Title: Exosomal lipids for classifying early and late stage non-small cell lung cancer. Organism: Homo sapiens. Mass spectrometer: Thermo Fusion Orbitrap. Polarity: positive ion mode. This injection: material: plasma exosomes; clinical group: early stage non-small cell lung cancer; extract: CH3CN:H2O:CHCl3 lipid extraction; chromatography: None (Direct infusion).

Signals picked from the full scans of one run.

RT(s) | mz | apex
360 | 275.162 | 1.6e5
360 | 332.316 | 1.5e5
360 | 300.326 | 1.5e5
360 | 271.274 | 1.4e5
360 | 369.384 | 1.4e5
360 | 330.300 | 1.4e5
360 | 692.406 | 1.3e5
360 | 430.265 | 1.3e5
360 | 652.412 | 1.2e5
360 | 281.175 | 1.1e5
360 | 200.237 | 1.1e5
360 | 681.637 | 1.0e5
360 | 386.238 | 1.0e5
360 | 1000.788 | 1.0e5
360 | 237.185 | 1.0e5
360 | 906.710 | 1.0e5
360 | 518.317 | 9.6e4
360 | 850.786 | 9.4e4
360 | 656.458 | 9.0e4
360 | 685.203 | 8.3e4
360 | 553.459 | 8.2e4
360 | 880.745 | 8.2e4
360 | 640.603 | 8.2e4
360 | 310.310 | 7.7e4
360 | 459.280 | 7.5e4
360 | 713.422 | 7.2e4
360 | 538.162 | 7.0e4
360 | 328.248 | 6.8e4
360 | 822.755 | 6.6e4
360 | 538.539 | 6.5e4
360 | 199.133 | 6.4e4
360 | 219.138 | 6.2e4
360 | 744.510 | 6.2e4
360 | 356.372 | 6.1e4
360 | 238.144 | 6.1e4
360 | 496.304 | 5.3e4
360 | 268.191 | 5.2e4
360 | 788.537 | 4.8e4
365 | 219.174 | 5.7e6
365 | 195.102 | 4.0e6
365 | 193.122 | 3.5e6
365 | 235.169 | 2.3e6
365 | 388.254 | 2.2e6
365 | 432.280 | 2.1e6
365 | 221.154 | 1.8e6
365 | 476.307 | 1.7e6
365 | 344.228 | 1.4e6
365 | 209.117 | 7.6e5
365 | 255.159 | 5.7e5
365 | 249.185 | 5.6e5
365 | 516.302 | 5.1e5
365 | 560.328 | 4.9e5
365 | 472.275 | 4.8e5
365 | 279.232 | 4.4e5
365 | 239.149 | 4.4e5
365 | 179.107 | 4.2e5
365 | 304.285 | 4.0e5
365 | 874.786 | 3.8e5
365 | 371.228 | 3.7e5
365 | 283.190 | 3.3e5
365 | 225.112 | 3.2e5
365 | 239.128 | 3.1e5
365 | 223.133 | 3.0e5
365 | 876.802 | 3.0e5
365 | 277.216 | 3.0e5
365 | 256.175 | 2.8e5
365 | 608.385 | 2.7e5
365 | 217.159 | 2.6e5
365 | 648.380 | 2.5e5
365 | 241.143 | 2.3e5
365 | 333.204 | 2.2e5
365 | 692.480 | 2.2e5
365 | 237.149 | 2.2e5
365 | 299.185 | 2.1e5
365 | 161.096 | 2.0e5
365 | 251.164 | 1.9e5
365 | 303.193 | 1.9e5
365 | 415.254 | 1.7e5
365 | 253.143 | 1.7e5
365 | 268.263 | 1.7e5
365 | 191.107 | 1.6e5
365 | 217.084 | 1.6e5
365 | 269.175 | 1.6e5
365 | 300.290 | 1.5e5
365 | 265.180 | 1.5e5
365 | 186.222 | 1.5e5
365 | 225.149 | 1.4e5
365 | 474.291 | 1.3e5
365 | 205.159 | 1.2e5
365 | 286.310 | 1.2e5
365 | 285.170 | 1.2e5
365 | 299.162 | 1.2e5
365 | 203.143 | 1.2e5
365 | 281.211 | 1.2e5
365 | 294.206 | 1.2e5
365 | 233.154 | 1.1e5
365 | 313.201 | 1.1e5
365 | 295.190 | 1.1e5
365 | 302.269 | 1.1e5
365 | 282.279 | 1.1e5
365 | 297.170 | 1.0e5
365 | 256.263 | 1.0e5
365 | 180.138 | 1.0e5
365 | 236.177 | 1.0e5
365 | 211.133 | 1.0e5
365 | 227.128 | 1.0e5
365 | 173.450 | 9.9e4
365 | 255.123 | 9.7e4
365 | 700.484 | 9.6e4
365 | 207.138 | 9.5e4
365 | 197.117 | 9.5e4
365 | 311.222 | 9.5e4
365 | 258.170 | 9.4e4
365 | 411.431 | 9.2e4
365 | 244.191 | 9.0e4
365 | 626.484 | 8.9e4
365 | 257.138 | 8.8e4
365 | 263.164 | 8.7e4
365 | 220.182 | 8.7e4
365 | 227.164 | 8.6e4
365 | 610.489 | 8.4e4
365 | 562.343 | 8.2e4
365 | 812.616 | 8.2e4
365 | 802.556 | 8.1e4
365 | 223.169 | 8.0e4
365 | 289.177 | 7.9e4
365 | 279.195 | 7.6e4
365 | 207.102 | 7.5e4
365 | 295.227 | 7.4e4
365 | 211.096 | 7.3e4
365 | 286.201 | 7.2e4
365 | 612.432 | 6.9e4
365 | 325.201 | 6.7e4
365 | 294.240 | 6.7e4
365 | 177.091 | 6.6e4
365 | 903.821 | 6.5e4
365 | 301.165 | 6.0e4
365 | 341.232 | 6.0e4
365 | 503.325 | 5.9e4
365 | 734.570 | 5.8e4
365 | 201.089 | 5.5e4
365 | 359.256 | 5.5e4
365 | 310.201 | 5.5e4
365 | 309.242 | 5.4e4
365 | 228.232 | 5.3e4
365 | 259.282 | 5.2e4
365 | 342.264 | 5.1e4
365 | 418.265 | 5.1e4
365 | 251.201 | 5.0e4
365 | 606.370 | 4.7e4
370 | 529.462 | 1.7e6
370 | 300.202 | 8.0e5
370 | 203.086 | 7.7e5
370 | 578.514 | 4.8e5
370 | 583.470 | 3.4e5
370 | 428.249 | 2.9e5
370 | 473.399 | 2.9e5
370 | 272.258 | 2.8e5
370 | 271.154 | 2.7e5
370 | 608.473 | 2.5e5
370 | 283.175 | 2.4e5
370 | 652.500 | 2.3e5
370 | 564.499 | 2.1e5
370 | 520.421 | 2.1e5
370 | 564.447 | 2.0e5
370 | 476.395 | 1.9e5
370 | 253.180 | 1.9e5
370 | 267.159 | 1.8e5
370 | 569.454 | 1.8e5
370 | 696.526 | 1.8e5
370 | 606.546 | 1.6e5
370 | 384.223 | 1.5e5
370 | 291.195 | 1.5e5
370 | 267.195 | 1.4e5
370 | 580.494 | 1.3e5
370 | 505.425 | 1.2e5
370 | 740.552 | 1.2e5
370 | 388.342 | 1.2e5
370 | 533.457 | 1.1e5
370 | 538.431 | 1.1e5
370 | 582.458 | 1.0e5
370 | 239.091 | 1.0e5
370 | 309.206 | 1.0e5
370 | 594.509 | 9.8e4
370 | 297.206 | 9.7e4
370 | 327.217 | 9.2e4
370 | 223.096 | 9.0e4
370 | 189.164 | 8.8e4
370 | 367.196 | 8.5e4
370 | 247.169 | 8.4e4
370 | 654.515 | 8.2e4
370 | 566.463 | 8.1e4
370 | 305.172 | 8.1e4
370 | 317.209 | 8.0e4
370 | 540.330 | 7.9e4
370 | 1057.916 | 7.7e4
370 | 309.279 | 7.5e4
370 | 611.501 | 7.4e4
370 | 670.510 | 7.3e4
370 | 393.298 | 7.1e4
